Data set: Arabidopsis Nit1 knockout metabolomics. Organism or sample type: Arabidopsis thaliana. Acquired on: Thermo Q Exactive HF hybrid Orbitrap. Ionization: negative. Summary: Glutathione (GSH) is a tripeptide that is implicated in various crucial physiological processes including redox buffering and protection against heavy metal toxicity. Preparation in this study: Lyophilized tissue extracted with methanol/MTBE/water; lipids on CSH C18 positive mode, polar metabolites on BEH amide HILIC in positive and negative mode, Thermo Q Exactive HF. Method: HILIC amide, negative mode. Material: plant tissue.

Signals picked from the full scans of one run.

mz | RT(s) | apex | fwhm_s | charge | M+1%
304.022 | 222 | 4.1e5 | 8 | - | -
399.094 | 223 | 2.4e6 | 8 | 1 | 19
280.046 | 223 | 1.9e6 | 7 | 1 | 17
416.084 | 223 | 1.6e6 | 9 | 1 | 18
220.048 | 223 | 8.1e5 | 11 | - | -
605.240 | 223 | 4.5e5 | 15 | 1 | 25
319.996 | 223 | 4.4e5 | 9 | - | -
191.034 | 223 | 4.2e5 | 7 | 1 | 17
128.009 | 223 | 1.3e6 | 5 | - | -
106.980 | 223 | 1.2e6 | 1 | - | -
99.008 | 223 | 1.1e6 | 10 | - | -
91.003 | 223 | 1.5e6 | 4 | - | -
192.033 | 225 | 2.0e6 | 11 | - | -
221.040 | 225 | 5.3e5 | 8 | - | -
159.029 | 225 | 5.2e5 | 10 | - | -
439.097 | 225 | 4.3e5 | 7 | 1 | 17
411.072 | 225 | 3.4e5 | 8 | 1 | 13
128.009 | 226 | 1.3e6 | 3 | - | -
91.002 | 226 | 1.7e6 | 4 | - | -
147.065 | 226 | 1.2e6 | 5 | - | -
129.038 | 226 | 5.4e5 | 6 | - | -
100.003 | 228 | 4.6e6 | 2 | - | -
163.060 | 228 | 3.5e5 | 22 | - | -
142.998 | 228 | 2.7e6 | 14 | - | -
129.018 | 228 | 2.2e6 | 16 | - | -
147.065 | 228 | 1.6e6 | 2 | - | -
344.099 | 228 | 1.4e6 | 9 | - | -
128.009 | 228 | 1.4e6 | 4 | 1 | 5
108.975 | 228 | 7.9e5 | 6 | - | -
299.008 | 228 | 7.6e5 | 7 | - | -
111.008 | 228 | 6.2e5 | 11 | - | -
405.141 | 228 | 3.7e5 | 7 | 1 | 21
209.066 | 229 | 4.1e5 | 37 | - | -
100.003 | 230 | 4.6e6 | 3 | - | -
431.193 | 230 | 3.6e6 | 8 | 1 | 22
493.175 | 230 | 2.8e6 | 6 | 1 | 26
207.932 | 230 | 5.4e5 | 7 | - | -
252.925 | 230 | 5.2e5 | 5 | - | -
236.951 | 230 | 4.7e5 | 6 | - | -
191.958 | 230 | 4.7e5 | 8 | - | -
509.170 | 230 | 4.1e5 | 7 | 1 | 27
495.155 | 230 | 3.2e5 | 6 | 1 | 29
73.028 | 231 | 1.4e6 | 2 | - | -
128.009 | 232 | 9.4e5 | 3 | - | -
309.119 | 232 | 5.0e5 | 9 | 1 | 16
122.024 | 232 | 4.7e5 | 8 | - | -
147.065 | 232 | 1.7e6 | 5 | - | -
118.021 | 233 | 4.3e6 | 2 | - | -
91.002 | 233 | 1.7e6 | 3 | - | -
421.164 | 234 | 7.1e5 | 9 | 1 | 21
217.971 | 235 | 3.9e5 | 8 | - | -
100.003 | 236 | 4.5e6 | 3 | - | -
99.008 | 236 | 4.4e6 | 7 | 1 | 6
91.002 | 236 | 1.8e6 | 6 | - | -
129.018 | 236 | 1.7e6 | 5 | - | -
147.065 | 236 | 1.6e6 | 3 | - | -
309.047 | 236 | 1.1e6 | 7 | - | -
216.944 | 236 | 5.3e5 | 8 | - | -
257.028 | 236 | 4.7e5 | 5 | - | -
201.996 | 236 | 4.0e5 | 8 | - | -
277.861 | 236 | 3.5e5 | 9 | - | -
89.023 | 237 | 2.9e6 | 2 | - | -
273.002 | 237 | 4.9e5 | 6 | - | -
122.975 | 237 | 1.8e6 | 5 | - | -
129.038 | 237 | 5.6e5 | 26 | - | -
149.045 | 237 | 3.9e5 | 11 | - | -
189.076 | 238 | 6.6e5 | 6 | - | -
394.099 | 238 | 4.2e5 | 7 | - | -
279.858 | 238 | 3.8e5 | 9 | - | -
464.178 | 238 | 3.7e5 | 6 | 1 | 24
129.018 | 238 | 1.8e6 | 2 | - | -
253.093 | 239 | 4.6e6 | 8 | 1 | 10
377.110 | 239 | 1.0e6 | 7 | - | -
113.023 | 239 | 2.8e5 | 13 | - | -
100.003 | 241 | 4.7e6 | 3 | - | -
177.040 | 241 | 2.0e6 | 13 | 1 | 9
129.018 | 241 | 1.9e6 | 7 | - | -
146.965 | 241 | 1.3e6 | 7 | - | -
240.036 | 241 | 7.4e5 | 7 | 1 | 5
167.045 | 241 | 7.4e5 | 7 | 1 | 7
213.017 | 241 | 7.0e5 | 7 | 1 | 9
111.008 | 241 | 6.7e5 | 10 | - | -
173.045 | 241 | 4.5e5 | 18 | - | -
450.162 | 241 | 3.5e5 | 19 | - | -
171.029 | 241 | 3.5e5 | 7 | - | -
342.083 | 241 | 3.2e5 | 7 | - | -
243.064 | 241 | 2.8e5 | 6 | - | -
181.071 | 243 | 2.5e6 | 6 | - | -
135.065 | 243 | 4.0e5 | 6 | - | -
142.998 | 243 | 1.8e6 | 3 | - | -
147.065 | 244 | 2.9e6 | 10 | - | -
189.857 | 244 | 8.1e5 | 33 | - | -
364.089 | 244 | 6.2e5 | 14 | - | -
231.932 | 244 | 5.9e5 | 39 | - | -
335.073 | 244 | 5.8e5 | 8 | - | -
337.070 | 244 | 5.7e5 | 7 | 1 | 12
119.946 | 244 | 3.2e5 | 15 | - | -
100.003 | 244 | 3.9e6 | 3 | - | -
226.108 | 244 | 7.6e5 | 26 | - | -
385.089 | 244 | 5.7e5 | 7 | - | -
352.104 | 244 | 2.9e5 | 7 | - | -
100.003 | 246 | 3.5e6 | 2 | - | -
347.099 | 246 | 2.9e6 | 13 | 1 | 16
322.093 | 246 | 2.3e6 | 6 | 1 | 16
187.860 | 246 | 1.3e6 | 34 | - | -
272.078 | 246 | 5.5e5 | 8 | - | -
308.055 | 246 | 4.7e5 | 10 | 1 | 15
96.782 | 246 | 4.6e5 | 8 | - | -
179.070 | 246 | 3.9e5 | 9 | - | -
128.958 | 246 | 3.2e5 | 15 | - | -
431.156 | 246 | 2.8e5 | 7 | - | -
103.002 | 246 | 7.1e5 | 2 | - | -
71.013 | 248 | 6.8e5 | 34 | - | -
89.023 | 248 | 1.9e6 | 2 | - | -
85.028 | 248 | 5.0e5 | 29 | - | -
91.002 | 249 | 1.8e6 | 7 | - | -
122.975 | 250 | 4.6e6 | 9 | - | -
417.141 | 250 | 3.3e6 | 6 | 1 | 17
147.065 | 250 | 2.7e6 | 4 | - | -
287.041 | 250 | 2.3e6 | 14 | 1 | 14
387.166 | 250 | 1.8e6 | 8 | 1 | 19
133.050 | 250 | 1.2e6 | 11 | - | -
421.164 | 250 | 9.1e5 | 17 | 1 | 17
357.119 | 250 | 8.0e5 | 5 | 1 | 20
253.039 | 250 | 7.2e5 | 4 | 1 | 13
160.841 | 250 | 6.3e5 | 16 | - | -
162.838 | 250 | 5.9e5 | 16 | - | -
350.037 | 250 | 4.0e5 | 11 | - | -
351.861 | 250 | 3.9e5 | 5 | - | -
186.113 | 250 | 3.8e5 | 15 | - | -
315.885 | 250 | 3.1e5 | 9 | - | -
353.859 | 250 | 2.9e5 | 6 | - | -
140.985 | 250 | 1.1e6 | 7 | - | -
424.147 | 250 | 3.6e5 | 6 | - | -
297.119 | 250 | 2.8e5 | 5 | - | -
83.013 | 250 | 1.2e6 | 2 | - | -
345.119 | 251 | 6.8e5 | 8 | 1 | 14
189.076 | 251 | 5.5e5 | 5 | - | -
292.031 | 253 | 3.5e6 | 20 | 1 | 13
172.997 | 253 | 7.6e5 | 9 | - | -
211.028 | 253 | 5.3e5 | 6 | - | -
458.153 | 254 | 3.7e5 | 7 | - | -
115.920 | 254 | 3.2e5 | 6 | - | -
100.932 | 254 | 1.1e6 | 23 | - | -
243.051 | 254 | 7.5e5 | 13 | - | -
289.057 | 254 | 4.3e5 | 2 | - | -
254.091 | 254 | 3.9e5 | 8 | - | -
100.003 | 254 | 4.5e6 | 4 | - | -
117.018 | 254 | 2.7e6 | 4 | - | -
132.867 | 254 | 1.9e6 | 7 | - | -
256.020 | 254 | 1.6e6 | 12 | - | -
134.864 | 254 | 1.3e6 | 26 | - | -
172.966 | 254 | 1.2e6 | 3 | - | -
227.007 | 254 | 1.1e6 | 2 | - | -
159.029 | 254 | 8.2e5 | 7 | - | -
155.009 | 254 | 7.0e5 | 5 | - | -
99.011 | 254 | 6.5e5 | 7 | - | -
124.970 | 254 | 5.5e5 | 3 | - | -
281.070 | 254 | 5.2e5 | 3 | - | -
136.862 | 254 | 5.1e5 | 26 | - | -
189.003 | 254 | 4.7e5 | 2 | - | -
300.017 | 254 | 4.2e5 | 2 | - | -
377.053 | 254 | 4.0e5 | 6 | - | -
154.998 | 254 | 3.8e5 | 8 | - | -
353.088 | 254 | 3.7e5 | 3 | - | -
489.175 | 254 | 3.3e5 | 2 | - | -
227.019 | 254 | 3.1e5 | 7 | - | -
148.032 | 254 | 2.9e5 | 7 | - | -
104.034 | 254 | 2.9e5 | 3 | - | -
447.959 | 254 | 2.8e5 | 2 | - | -
240.997 | 254 | 2.8e5 | 6 | - | -
421.127 | 254 | 2.8e5 | 2 | - | -
151.003 | 254 | 2.8e5 | 8 | - | -
223.046 | 255 | 1.2e6 | 7 | - | -
297.099 | 256 | 5.0e5 | 4 | - | -
281.052 | 256 | 4.7e5 | 15 | - | -
128.991 | 256 | 3.8e5 | 4 | - | -
215.019 | 256 | 3.7e5 | 2 | - | -
129.013 | 256 | 3.2e5 | 6 | - | -
217.071 | 256 | 2.8e5 | 7 | - | -
183.999 | 256 | 4.5e6 | 6 | - | -
208.985 | 256 | 3.7e6 | 7 | - | -
228.051 | 256 | 3.6e6 | 6 | 1 | 11
391.033 | 256 | 3.3e6 | 6 | 1 | 18
101.023 | 256 | 3.1e6 | 10 | - | -
124.987 | 256 | 2.2e6 | 8 | - | -
173.048 | 256 | 1.5e6 | 3 | - | -
385.151 | 256 | 1.3e6 | 11 | - | -
140.009 | 256 | 1.2e6 | 5 | - | -
210.983 | 256 | 1.1e6 | 7 | - | -
113.990 | 256 | 1.0e6 | 11 | - | -
127.003 | 256 | 1.0e6 | 11 | - | -
315.003 | 256 | 9.0e5 | 8 | - | -
390.036 | 256 | 8.9e5 | 6 | - | -
469.081 | 256 | 7.1e5 | 7 | - | -
418.135 | 256 | 7.0e5 | 5 | - | -
305.115 | 256 | 6.0e5 | 5 | - | -
86.758 | 256 | 5.2e5 | 7 | - | -
373.022 | 256 | 5.2e5 | 2 | - | -
182.969 | 256 | 4.3e5 | 7 | - | -
347.147 | 256 | 4.2e5 | 6 | - | -
130.998 | 256 | 4.2e5 | 7 | - | -
63.505 | 256 | 4.1e5 | 17 | - | -
101.012 | 256 | 4.0e5 | 4 | - | -
385.052 | 256 | 4.0e5 | 2 | - | -
303.036 | 256 | 3.7e5 | 7 | - | -
84.016 | 256 | 3.7e5 | 4 | - | -
309.102 | 256 | 3.6e5 | 5 | - | -
173.081 | 256 | 2.9e5 | 4 | - | -
147.029 | 256 | 3.7e6 | 10 | - | -
130.022 | 256 | 3.2e6 | 10 | 1 | 17
361.151 | 256 | 2.3e6 | 7 | - | -
173.016 | 256 | 1.3e6 | 9 | - | -
129.046 | 256 | 4.0e5 | 6 | - | -
199.097 | 256 | 4.0e5 | 3 | - | -
185.008 | 256 | 3.8e5 | 5 | - | -
277.020 | 256 | 3.4e5 | 5 | - | -
255.013 | 256 | 2.8e5 | 13 | - | -
78.917 | 258 | 1.2e6 | 2 | - | -
142.992 | 258 | 6.3e5 | 3 | - | -
141.018 | 258 | 4.2e5 | 2 | - | -
362.154 | 258 | 4.0e5 | 7 | - | -
305.013 | 258 | 2.9e5 | 5 | - | -
100.003 | 258 | 3.5e6 | 3 | - | -
80.915 | 258 | 2.6e6 | 1 | - | -
115.002 | 258 | 2.4e6 | 11 | - | -
73.028 | 258 | 2.1e6 | 9 | - | -
287.005 | 258 | 1.8e6 | 7 | - | -
86.756 | 258 | 1.0e6 | 8 | - | -
142.991 | 258 | 8.4e5 | 3 | - | -
63.503 | 258 | 8.1e5 | 14 | - | -
176.027 | 258 | 7.7e5 | 7 | - | -
817.513 | 258 | 6.8e5 | 2 | 1 | 45
175.060 | 258 | 6.5e5 | 37 | - | -
120.995 | 258 | 6.0e5 | 4 | - | -
67.018 | 258 | 5.9e5 | 10 | - | -
254.000 | 258 | 5.5e5 | 8 | - | -
98.990 | 258 | 4.7e5 | 7 | - | -
94.029 | 258 | 4.5e5 | 2 | - | -
409.099 | 258 | 4.4e5 | 2 | - | -
135.029 | 258 | 4.3e5 | 6 | - | -
91.259 | 258 | 3.8e5 | 6 | - | -
253.943 | 258 | 3.7e5 | 4 | - | -
837.485 | 258 | 3.6e5 | 3 | - | -
170.993 | 258 | 3.5e5 | 8 | - | -
386.154 | 258 | 3.3e5 | 5 | - | -
175.012 | 258 | 2.9e6 | 8 | 1 | 11
259.119 | 258 | 1.8e6 | 2 | 1 | 8
87.007 | 258 | 1.7e6 | 10 | - | -
275.041 | 258 | 1.7e6 | 8 | - | -
815.500 | 258 | 1.5e6 | 4 | 1 | 40
145.002 | 258 | 1.3e6 | 6 | - | -
384.050 | 258 | 1.2e6 | 7 | - | -
143.034 | 258 | 1.0e6 | 5 | - | -
176.816 | 258 | 9.7e5 | 6 | - | -
142.966 | 258 | 8.2e5 | 7 | - | -
143.004 | 258 | 7.5e5 | 7 | - | -
325.078 | 258 | 7.4e5 | 7 | - | -
88.987 | 258 | 7.1e5 | 9 | - | -
86.032 | 258 | 5.8e5 | 10 | - | -
313.024 | 258 | 4.8e5 | 2 | - | -
400.945 | 258 | 4.7e5 | 11 | - | -
399.094 | 258 | 4.6e5 | 2 | - | -
60.992 | 258 | 4.0e5 | 7 | - | -
94.980 | 258 | 3.4e5 | 3 | - | -
229.054 | 258 | 3.3e5 | 3 | - | -
96.992 | 258 | 3.3e5 | 3 | - | -
100.011 | 259 | 2.5e6 | 10 | - | -
248.023 | 259 | 1.2e6 | 3 | - | -
135.044 | 259 | 6.2e5 | 5 | - | -
227.057 | 259 | 5.7e5 | 3 | - | -
335.062 | 259 | 5.6e5 | 5 | - | -
67.736 | 259 | 4.7e5 | 4 | - | -
351.057 | 259 | 4.6e5 | 5 | - | -
140.985 | 259 | 4.5e5 | 3 | - | -
220.767 | 259 | 3.7e5 | 4 | - | -
99.025 | 259 | 3.7e5 | 3 | - | -
80.915 | 259 | 4.6e6 | 4 | - | -
78.918 | 259 | 4.3e6 | 5 | - | -
68.997 | 259 | 5.4e5 | 11 | - | -
105.007 | 259 | 4.5e5 | 3 | - | -
226.932 | 259 | 4.3e5 | 2 | - | -
253.939 | 259 | 3.0e5 | 2 | - | -
353.051 | 259 | 2.8e5 | 3 | - | -
91.002 | 260 | 1.9e6 | 12 | - | -
178.815 | 260 | 1.1e6 | 8 | - | -
172.969 | 260 | 7.2e5 | 3 | - | -
271.949 | 261 | 3.1e6 | 5 | - | -
273.947 | 261 | 2.9e6 | 5 | 1 | 25
421.051 | 261 | 2.0e6 | 3 | - | -
423.049 | 261 | 1.8e6 | 4 | 1 | 22
224.763 | 261 | 7.6e5 | 5 | - | -
288.957 | 261 | 5.7e5 | 5 | - | -
290.955 | 261 | 5.7e5 | 5 | - | -
317.115 | 261 | 4.5e5 | 2 | - | -
68.236 | 261 | 4.1e5 | 5 | - | -
206.789 | 261 | 3.4e5 | 5 | - | -
399.057 | 261 | 5.5e5 | 6 | - | -
404.120 | 262 | 1.9e6 | 4 | 1 | 14
547.146 | 262 | 1.5e6 | 6 | 1 | 35
339.093 | 262 | 1.3e6 | 21 | - | -
222.764 | 262 | 8.6e5 | 5 | - | -
99.010 | 262 | 6.1e5 | 1 | - | -
119.049 | 262 | 5.0e5 | 6 | - | -
96.782 | 262 | 4.4e5 | 3 | - | -
166.995 | 262 | 3.0e5 | 8 | - | -
261.062 | 262 | 2.8e5 | 3 | - | -
179.071 | 262 | 2.7e5 | 2 | - | -
377.101 | 262 | 4.0e6 | 6 | 1 | 16
100.003 | 262 | 3.3e6 | 3 | - | -
417.141 | 262 | 3.1e6 | 5 | 1 | 15
444.137 | 262 | 1.2e6 | 11 | - | -
163.039 | 262 | 3.4e5 | 2 | - | -
166.017 | 262 | 3.0e5 | 2 | - | -
421.128 | 262 | 3.0e5 | 2 | - | -
180.812 | 263 | 5.0e5 | 8 | - | -
143.030 | 263 | 2.9e5 | 3 | - | -
212.075 | 263 | 3.6e6 | 98 | - | -
72.992 | 263 | 1.3e6 | 3 | - | -
89.023 | 264 | 1.0e6 | 7 | - | -
78.918 | 264 | 4.4e5 | 2 | - | -
165.018 | 264 | 3.9e5 | 11 | - | -
345.119 | 264 | 1.2e6 | 5 | 1 | 22
259.119 | 264 | 4.8e5 | 3 | - | -
297.101 | 264 | 3.3e5 | 5 | - | -
134.046 | 265 | 3.3e6 | 2 | - | -
295.104 | 265 | 3.9e5 | 5 | - | -
161.008 | 266 | 4.4e5 | 9 | - | -
584.199 | 266 | 4.2e5 | 6 | 1 | 31
272.026 | 266 | 4.1e5 | 16 | - | -
567.209 | 266 | 3.9e5 | 6 | - | -
309.119 | 266 | 3.1e5 | 5 | - | -
319.130 | 266 | 3.0e5 | 4 | - | -
71.013 | 266 | 3.6e6 | 1 | - | -
132.867 | 266 | 1.6e6 | 5 | - | -
245.007 | 266 | 6.7e5 | 14 | - | -
353.037 | 266 | 3.3e5 | 12 | - | -
147.065 | 266 | 1.6e6 | 4 | - | -
100.003 | 267 | 2.8e6 | 18 | 1 | 4
72.992 | 267 | 1.9e6 | 2 | 1 | 2
521.203 | 267 | 1.2e6 | 5 | 1 | 27
209.066 | 267 | 9.9e5 | 6 | - | -
71.013 | 267 | 3.6e6 | 3 | - | -
163.060 | 268 | 4.6e5 | 13 | - | -
309.083 | 269 | 1.2e6 | 6 | 1 | 13
72.992 | 271 | 1.7e6 | 5 | - | -
160.061 | 271 | 1.2e6 | 4 | 1 | 6
142.050 | 271 | 8.9e5 | 4 | 1 | 8
297.101 | 271 | 3.1e5 | 5 | - | -
565.193 | 272 | 7.8e5 | 5 | - | -
299.077 | 273 | 4.5e5 | 5 | 1 | 8
582.185 | 273 | 2.8e5 | 5 | - | -
71.013 | 274 | 2.3e6 | 7 | - | -
147.065 | 274 | 1.4e6 | 5 | - | -
89.023 | 274 | 8.8e5 | 5 | - | -
162.939 | 274 | 3.5e5 | 8 | - | -
581.189 | 274 | 3.2e5 | 5 | - | -
357.119 | 274 | 2.9e5 | 7 | 1 | 32
91.002 | 276 | 1.9e6 | 13 | - | -
187.860 | 276 | 6.6e5 | 9 | - | -
89.023 | 276 | 7.8e5 | 3 | - | -
177.040 | 276 | 3.3e5 | 7 | - | -
128.958 | 276 | 3.1e5 | 19 | - | -
190.928 | 276 | 2.8e5 | 16 | - | -
311.135 | 277 | 3.1e6 | 7 | 1 | 14
72.992 | 277 | 1.8e6 | 7 | - | -
132.867 | 277 | 1.7e6 | 7 | - | -
134.864 | 277 | 1.3e6 | 19 | - | -
323.098 | 277 | 1.0e6 | 5 | 1 | 15
291.072 | 277 | 7.7e5 | 13 | 1 | 15
160.841 | 277 | 7.4e5 | 10 | - | -
211.028 | 277 | 6.6e5 | 3 | - | -
115.002 | 277 | 6.5e5 | 5 | - | -
162.838 | 277 | 5.9e5 | 14 | - | -
197.807 | 277 | 5.7e5 | 5 | - | -
136.862 | 277 | 5.6e5 | 19 | - | -
146.965 | 277 | 5.3e5 | 12 | - | -
195.810 | 277 | 4.9e5 | 2 | - | -
231.931 | 277 | 4.7e5 | 19 | - | -
322.093 | 277 | 4.5e5 | 11 | - | -
189.857 | 277 | 4.5e5 | 9 | - | -
351.862 | 277 | 3.3e5 | 5 | - | -
321.083 | 277 | 2.9e5 | 5 | - | -
200.020 | 277 | 2.9e5 | 16 | - | -
167.055 | 277 | 2.2e6 | 4 | 1 | 7
71.013 | 277 | 2.0e6 | 2 | - | -
214.880 | 277 | 4.4e5 | 8 | - | -
83.013 | 278 | 1.3e6 | 4 | - | -
239.077 | 279 | 3.8e6 | 5 | 1 | 9
279.054 | 279 | 7.8e5 | 3 | - | -
321.064 | 279 | 6.8e5 | 3 | - | -
115.002 | 279 | 1.3e6 | 2 | - | -
182.969 | 279 | 4.9e5 | 4 | - | -
263.056 | 279 | 3.3e5 | 3 | - | -
309.102 | 279 | 2.8e5 | 4 | - | -
255.019 | 280 | 4.5e6 | 13 | - | -
147.029 | 280 | 2.5e6 | 5 | - | -
124.987 | 280 | 1.5e6 | 4 | - | -
385.151 | 280 | 1.3e6 | 4 | 1 | 22
275.041 | 280 | 1.1e6 | 4 | - | -
